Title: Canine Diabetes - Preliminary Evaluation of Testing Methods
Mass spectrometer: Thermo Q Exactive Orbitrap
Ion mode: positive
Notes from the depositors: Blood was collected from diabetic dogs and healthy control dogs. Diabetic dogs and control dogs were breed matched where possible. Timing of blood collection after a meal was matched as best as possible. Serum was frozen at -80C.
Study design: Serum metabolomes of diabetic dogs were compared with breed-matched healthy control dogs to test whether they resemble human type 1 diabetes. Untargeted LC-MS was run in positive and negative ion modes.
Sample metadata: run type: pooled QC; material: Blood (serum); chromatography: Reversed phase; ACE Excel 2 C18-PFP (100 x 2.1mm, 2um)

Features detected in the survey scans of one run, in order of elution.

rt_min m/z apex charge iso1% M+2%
12.70 499.1978 3.9e5 1 29 -
12.70 490.3364 3.4e5 1 30 -
12.70 275.1845 2.7e5 1 13 -
12.70 503.1939 3.4e5 1 33 -
12.71 89.5065 1.5e6 - - -
12.72 89.0081 4.7e5 - - -
12.72 70.0124 3.0e5 - - -
12.73 89.5066 1.8e6 - - -
12.74 82.0221 3.2e5 - - -
12.75 91.0274 3.7e5 - - -
12.76 89.5066 1.8e6 - - -
12.76 89.0081 5.2e5 - - -
12.76 208.0983 1.5e6 2 25 -
12.77 437.1922 4.0e5 1 24 -
12.77 299.2572 3.6e5 1 23 -
12.78 281.2466 3.0e5 1 17 -
12.78 219.1374 2.7e5 2 24 -
12.78 89.5066 1.8e6 - - -
12.80 197.5363 3.6e5 2 26 -
12.80 82.0221 3.0e5 - - -
12.80 494.3231 1.2e6 1 30 6
12.81 266.6383 2.6e5 2 29 -
12.81 89.0081 5.5e5 - - -
12.81 89.5065 1.7e6 - - -
12.82 82.0220 2.9e5 - - -
12.83 89.0081 5.7e5 - - -
12.85 89.0081 5.4e5 - - -
12.87 89.0081 5.6e5 - - -
12.88 478.2920 3.7e5 1 29 -
12.90 299.2185 3.1e5 1 17 -
12.90 251.1634 2.6e5 1 22 -
12.90 89.0081 5.3e5 - - -
12.91 502.2918 6.4e5 1 29 -
12.91 89.5066 1.8e6 - - -
12.92 82.0221 2.8e5 - - -
12.92 97.5144 2.7e5 - - -
12.94 89.5066 1.8e6 - - -
12.95 185.1531 3.4e5 1 15 -
12.95 227.1235 2.9e5 2 24 -
12.95 219.1373 1.1e6 2 26 -
12.95 281.2466 9.9e5 1 17 -
12.95 228.1237 7.9e5 2 27 -
12.95 317.2676 7.7e5 1 20 -
12.95 233.2104 3.0e5 1 14 -
12.95 229.1212 3.0e5 2 34 -
12.95 339.2495 2.6e5 1 25 -
12.96 255.1923 5.0e5 1 16 -
12.98 89.0081 5.8e5 - - -
12.98 279.6462 4.9e5 2 32 -
12.98 288.6325 3.6e5 2 29 -
12.98 82.0221 3.0e5 - - -
12.99 291.6460 2.6e5 2 37 -
12.99 544.3386 9.3e5 1 30 6
12.99 233.1893 4.5e5 1 17 -
12.99 91.0084 2.5e5 - - -
13.01 440.3571 3.3e5 1 31 -
13.01 91.0084 2.5e5 - - -
13.01 70.0124 2.5e5 - - -
13.01 89.5066 1.9e6 - - -
13.01 250.1177 5.8e5 1 15 -
13.03 459.2941 4.5e5 1 23 -
13.04 259.1895 4.5e5 1 14 -
13.04 258.6226 2.5e5 2 28 -
13.04 478.2918 1.7e6 1 24 4
13.04 89.0080 5.6e5 - - -
13.04 526.2918 4.1e5 1 33 -
13.05 502.2917 8.9e5 1 28 7
13.05 396.3309 5.1e5 1 22 -
13.05 482.3230 4.5e5 1 30 -
13.05 197.1894 2.5e5 1 16 -
13.06 89.0081 6.2e5 - - -
13.07 319.0721 9.7e5 1 19 35
13.08 209.1530 9.9e5 1 14 -
13.10 352.3047 5.6e5 1 21 -
13.11 357.2600 3.3e5 1 19 -
13.11 335.2779 2.5e5 1 19 -
13.12 291.6460 7.0e5 2 30 -
13.12 568.3384 6.2e5 1 33 10
13.12 300.6324 5.8e5 2 35 -
13.12 299.6325 2.9e5 2 33 -
13.12 566.3205 3.6e5 1 33 -
13.12 542.3205 1.3e6 1 30 -
13.13 89.0081 5.4e5 - - -
13.13 288.6325 2.1e6 2 32 -
13.13 287.6324 9.6e5 2 34 -
13.13 104.1068 5.7e5 - - -
13.13 289.6301 8.4e5 2 35 -
13.13 295.1895 4.3e5 1 20 -
13.13 287.1340 3.8e5 - - -
13.14 239.1271 9.9e5 1 18 -
13.14 197.1531 2.8e5 - - -
13.14 140.0679 1.1e6 - - -
13.14 308.2785 4.5e5 1 17 -
13.14 291.2520 3.2e5 - - -
13.16 89.5066 1.9e6 - - -
13.16 313.2341 4.9e5 1 26 -
13.17 228.2680 6.7e5 - - -
13.17 91.0083 2.7e5 - - -
13.19 89.5066 1.8e6 - - -
13.22 99.0137 2.6e5 - - -
13.22 269.2081 3.0e5 1 14 -
13.22 199.1687 5.2e5 1 14 -
13.23 110.5219 1.4e6 - - -
13.24 396.3309 2.8e5 - - -
13.24 116.5240 4.4e5 - - -
13.24 89.5066 2.1e6 - - -
13.24 109.0225 1.1e6 - - -
13.24 89.0081 6.3e5 - - -
13.28 89.0081 6.9e5 - - -
13.28 99.0138 2.6e5 - - -
13.28 89.5066 1.8e6 - - -
13.28 182.9847 1.2e6 - - -
13.29 91.0084 3.1e5 - - -
13.30 302.3044 8.3e5 1 22 -
13.30 352.3047 3.3e5 1 24 -
13.30 92.5031 2.6e5 - - -
13.31 89.5066 2.0e6 - - -
13.31 91.0082 2.6e5 - - -
13.32 89.0081 6.5e5 - - -
13.34 89.5066 1.9e6 - - -
13.34 89.0081 6.4e5 - - -
13.35 313.2341 3.4e5 1 21 -
13.35 91.0084 3.0e5 - - -
13.35 383.1665 2.6e5 1 22 -
13.35 308.2786 2.7e5 1 21 -
13.36 267.1712 3.0e5 1 17 -
13.37 473.3101 3.4e5 1 31 -
13.37 298.1436 2.8e5 1 15 -
13.38 288.1594 4.7e5 2 25 -
13.38 296.1458 2.9e5 2 34 -
13.38 518.3206 2.5e5 1 26 -
13.38 89.0081 6.4e5 - - -
13.38 297.1458 5.1e5 2 29 -
13.39 167.0699 1.1e6 1 10 -
13.39 91.0082 2.8e5 - - -
13.40 89.5066 1.8e6 - - -
13.40 111.5187 6.5e5 - - -
13.42 89.0081 6.2e5 - - -
13.43 91.0084 3.0e5 - - -
13.43 396.3309 2.5e5 1 24 -
13.44 454.2917 7.5e5 1 25 -
13.45 195.9929 7.2e5 - - -
13.46 167.9981 2.6e5 - - -
13.46 92.5031 2.6e5 - - -
13.46 269.2083 2.5e5 - - -
13.47 89.5066 1.9e6 - - -
13.47 193.5035 2.4e5 - - -
13.47 546.3544 8.6e5 1 33 -
13.48 89.5066 1.8e6 - - -
13.48 214.2523 1.1e6 1 16 -
13.50 89.5066 1.9e6 - - -
13.50 124.0867 1.3e6 - - -
13.50 357.2600 7.3e5 1 21 -
13.50 335.2780 5.2e5 1 23 -
13.50 352.3047 1.1e6 1 21 3
13.51 110.9901 2.7e5 - - -
13.51 89.0081 7.2e5 - - -
13.51 111.0508 2.7e5 - - -
13.52 89.5066 1.8e6 - - -
13.52 89.0081 6.4e5 - - -
13.53 279.1584 9.8e5 1 15 -
13.53 140.0679 7.6e5 1 5 -
13.53 149.0230 5.8e5 1 9 -
13.53 167.0335 5.3e5 1 11 -
13.54 313.2340 9.8e5 - - -
13.55 308.2786 1.3e6 1 19 -
13.55 291.2521 8.9e5 1 18 -
13.55 104.1068 7.5e5 1 5 -
13.55 297.6473 6.8e5 - - -
13.56 298.1434 8.2e5 2 37 -
13.56 991.6717 7.6e5 1 54 18
13.56 524.2986 5.3e5 2 62 -
13.56 515.3114 2.7e5 2 61 -
13.56 288.1594 1.9e6 2 34 -
13.56 296.1458 1.5e6 2 31 -
13.56 318.6568 8.4e5 2 36 -
13.56 267.6457 7.6e5 2 28 -
13.56 306.1510 4.7e5 2 43 -
13.56 317.6589 2.0e6 2 29 -
13.56 81.5204 1.6e6 - - -
13.56 295.6473 5.8e5 - - -
13.56 120.0253 4.4e5 - - -
13.58 531.3522 3.1e5 1 29 -
13.58 553.3331 7.0e5 1 36 9
13.58 548.3776 3.4e5 1 34 -
13.59 89.5066 1.5e6 - - -
13.59 522.3542 7.2e5 1 31 -
13.59 199.1687 8.1e5 1 13 -
13.59 444.3075 6.5e5 1 21 -
13.59 457.3027 2.7e5 1 23 -
13.60 89.0081 6.0e5 - - -
13.62 110.9885 2.5e5 - - -
13.63 247.2260 4.0e5 1 15 -
13.63 91.0083 3.1e5 - - -
13.64 89.5066 1.8e6 - - -
13.64 480.3075 8.4e5 1 30 6
13.64 269.2080 5.8e5 1 16 -
13.66 92.5031 2.5e5 - - -
13.66 89.5065 1.7e6 - - -
13.67 89.0081 7.5e5 - - -
13.69 89.5065 1.8e6 - - -
13.69 92.5031 2.8e5 - - -
13.70 89.5066 1.9e6 - - -
13.70 81.5204 2.1e6 - - -
13.72 89.0080 7.0e5 - - -
13.73 89.5066 1.9e6 - - -
13.74 91.0084 3.0e5 - - -
13.75 310.1534 4.4e5 2 38 -
13.75 290.6379 3.5e5 - - -
13.75 140.0679 3.1e5 - - -
13.75 289.6402 9.5e5 2 26 -
13.75 280.6540 6.1e5 2 31 -
13.75 288.6403 4.8e5 2 27 -
13.75 544.3362 3.0e5 1 31 -
13.76 92.5031 2.7e5 - - -
13.77 92.5030 2.5e5 - - -
13.78 89.5065 1.6e6 - - -
13.78 279.1008 5.3e5 1 19 -
13.78 347.1242 2.6e5 - - -
13.79 91.0081 3.0e5 - - -
13.79 81.5204 1.9e6 - - -
13.79 223.9877 5.0e5 - - -
13.79 110.9878 2.4e5 - - -
13.81 89.0081 7.0e5 - - -
13.81 91.0083 2.7e5 - - -
13.83 92.5031 2.6e5 - - -
13.84 204.1378 6.8e5 1 15 -
13.84 91.0083 3.5e5 - - -
13.84 110.9892 2.9e5 - - -
13.85 89.5066 1.7e6 - - -
13.86 89.0081 7.1e5 - - -
13.87 81.5204 1.8e6 - - -
13.88 89.5066 1.7e6 - - -
13.89 89.0081 6.8e5 - - -
13.89 91.0083 3.1e5 - - -
13.89 411.0926 1.2e6 1 37 24
13.90 389.1106 5.2e5 1 36 23
13.91 209.1530 6.7e5 1 14 -
13.93 91.0083 3.3e5 - - -
13.93 130.5215 9.0e5 - - -
13.94 92.5031 2.6e5 - - -
13.95 89.0081 7.1e5 - - -
13.96 81.5204 1.7e6 - - -
13.96 98.0135 1.2e6 - - -
13.97 91.0083 3.1e5 - - -
13.99 111.0378 7.8e5 - - -
13.99 89.5066 1.6e6 - - -
14.00 81.5204 1.6e6 - - -
14.00 92.5031 2.8e5 - - -
14.00 110.9895 3.1e5 - - -
14.01 89.0081 6.7e5 - - -
14.04 89.5066 1.5e6 - - -
14.05 89.0081 7.6e5 - - -
14.05 91.0084 3.6e5 - - -
14.06 92.5031 3.2e5 - - -
14.07 91.0083 3.5e5 - - -
14.08 89.0081 6.8e5 - - -
14.09 89.5066 1.5e6 - - -
14.09 510.3542 5.1e5 - - -
14.09 91.0083 3.5e5 - - -
14.11 156.9902 4.7e5 - - -
14.11 283.2237 3.1e5 1 16 -
14.11 91.0082 3.3e5 - - -
14.12 249.1841 5.6e5 1 16 -
14.12 366.3203 5.4e5 1 18 -
14.12 371.2755 2.5e5 1 23 -
14.15 89.5066 1.5e6 - - -
14.15 89.0081 6.6e5 - - -
14.15 363.2187 4.2e5 1 22 -
14.16 91.0083 3.3e5 - - -
14.17 89.5066 1.5e6 - - -
14.17 89.0081 6.9e5 - - -
14.17 81.5204 1.3e6 - - -
14.17 181.9878 4.7e5 - - -
14.18 322.2367 3.0e5 1 22 -
14.19 277.1791 1.6e6 1 18 -
14.19 111.0378 6.1e5 - - -
14.19 322.2942 5.7e5 1 20 -
14.19 327.2496 5.6e5 1 19 -
14.19 203.1061 4.8e5 1 14 -
14.19 305.2676 3.2e5 1 21 -
14.20 89.0081 7.2e5 - - -
14.20 228.2680 2.7e5 - - -
14.21 213.1843 2.5e5 1 16 -
14.23 89.5066 1.5e6 - - -
14.23 92.5031 3.0e5 - - -
14.23 89.0081 6.8e5 - - -
14.25 89.5066 1.4e6 - - -
14.25 91.0084 3.7e5 - - -
14.25 283.2622 2.7e5 1 21 -
14.26 81.5204 1.2e6 - - -
14.27 89.5066 1.3e6 - - -
14.28 89.0081 6.9e5 - - -
14.28 233.1893 1.1e6 1 18 -
14.28 91.0084 3.6e5 - - -
14.29 218.1533 1.1e6 1 17 -
14.29 251.1997 5.2e5 1 20 -
14.29 94.0451 3.6e5 - - -
14.29 283.2236 4.4e5 1 17 -
14.29 261.2417 2.7e5 1 20 -
14.30 219.1737 6.4e5 1 21 -
14.30 89.5065 1.3e6 - - -
14.33 269.2467 3.0e5 1 25 -
14.35 89.5066 1.4e6 - - -
14.35 89.0081 6.9e5 - - -
14.36 89.0080 6.8e5 - - -
14.38 89.5065 1.3e6 - - -
14.38 91.0083 3.5e5 - - -
14.40 91.0084 4.0e5 - - -
14.40 92.5031 3.6e5 - - -
14.40 81.5204 1.1e6 - - -
14.40 89.0081 6.9e5 - - -
14.40 110.9888 3.2e5 - - -
14.41 414.3202 2.8e5 - - -
14.43 89.0081 6.9e5 - - -
14.43 92.5031 3.3e5 - - -
14.44 283.2623 5.7e5 1 19 -
14.45 89.5066 1.2e6 - - -
14.45 92.5031 2.8e5 - - -
14.46 89.5066 1.3e6 - - -
14.46 524.3701 1.1e6 1 32 6
14.46 89.0081 6.1e5 - - -
14.48 85.0760 3.4e5 - - -
14.48 482.3232 1.0e6 1 26 5
14.49 375.2494 3.1e5 - - -
14.49 370.2941 2.8e5 1 22 -
14.50 92.5031 3.1e5 - - -
14.50 81.5204 8.9e5 - - -
14.50 111.0508 3.1e5 - - -
14.51 89.0081 6.4e5 - - -
14.51 110.9899 3.1e5 - - -
14.52 277.1790 8.6e5 1 19 -
14.53 81.5204 8.1e5 - - -
14.53 89.0080 6.6e5 - - -
14.53 262.1429 3.9e5 1 18 -
14.53 92.5031 3.0e5 - - -
14.56 89.5066 1.2e6 - - -
14.58 283.2623 4.4e5 1 21 -
14.58 110.9892 3.1e5 - - -
14.58 701.4460 2.5e5 1 53 -
14.59 365.1347 9.2e5 1 22 3
14.59 163.0749 7.2e5 1 11 -
14.59 343.1529 4.2e5 1 25 -
14.59 360.1795 2.6e5 1 26 -
14.60 89.0081 6.2e5 - - -
14.60 474.3053 3.7e5 1 28 -
14.60 479.2606 3.1e5 1 32 -
14.62 526.4300 2.6e5 1 37 -
14.63 92.5031 2.7e5 - - -
14.65 312.1589 4.2e5 1 20 -
14.65 332.6723 3.7e5 2 40 -
14.65 310.1613 3.5e5 2 39 -
14.65 546.3518 4.8e5 1 32 -
14.65 311.1608 1.1e6 2 31 -
14.66 331.6745 9.2e5 2 39 -
14.66 302.1749 2.4e5 2 35 -
14.67 81.5204 6.3e5 - - -
14.68 89.5066 1.1e6 - - -
14.69 90.5258 7.3e5 - - -
14.69 482.4040 4.8e5 1 28 -
14.70 89.0081 5.8e5 - - -
14.70 81.5204 6.3e5 - - -
14.70 92.5032 3.0e5 - - -
14.71 313.1425 5.2e5 1 23 -
14.71 89.0081 5.7e5 - - -
14.71 301.1401 2.9e5 1 17 -
14.71 297.2396 2.7e5 1 20 -
14.72 149.0230 1.8e6 1 9 -
14.72 205.0854 1.2e6 1 14 -
14.72 229.5822 6.6e5 - - -
14.72 209.0690 4.5e5 2 23 -
14.72 90.5258 6.4e5 - - -
14.73 110.9906 2.8e5 - - -
14.74 89.0081 5.4e5 - - -
14.74 380.3360 5.1e5 - - -
14.74 228.2316 3.2e5 1 16 -
14.76 256.2991 3.6e5 - - -
14.76 89.5066 1.0e6 - - -
14.76 438.3779 8.6e5 1 26 -
14.76 89.0081 5.7e5 - - -
14.76 443.3333 3.9e5 1 30 -
14.77 81.5204 6.2e5 - - -
14.77 92.5031 2.8e5 - - -
14.78 85.0760 3.2e5 - - -
14.79 89.5066 1.1e6 - - -
14.79 91.0084 3.5e5 - - -
14.80 89.5065 1.1e6 - - -
14.81 336.3096 6.2e5 1 23 -
14.81 341.2652 4.9e5 1 19 -
14.81 286.3096 3.4e5 1 24 -
14.81 319.2832 2.9e5 1 23 -
14.81 485.1115 1.3e6 1 42 29
14.81 446.1197 4.7e5 - - -
14.82 223.0625 3.4e5 1 16 10
14.82 463.1296 1.1e6 1 42 25
14.82 190.0709 3.2e5 - - -
14.82 445.1190 1.1e6 - - -
14.82 480.1562 9.5e5 1 42 28
14.82 447.1172 3.0e5 - - -
14.83 89.0081 5.5e5 - - -
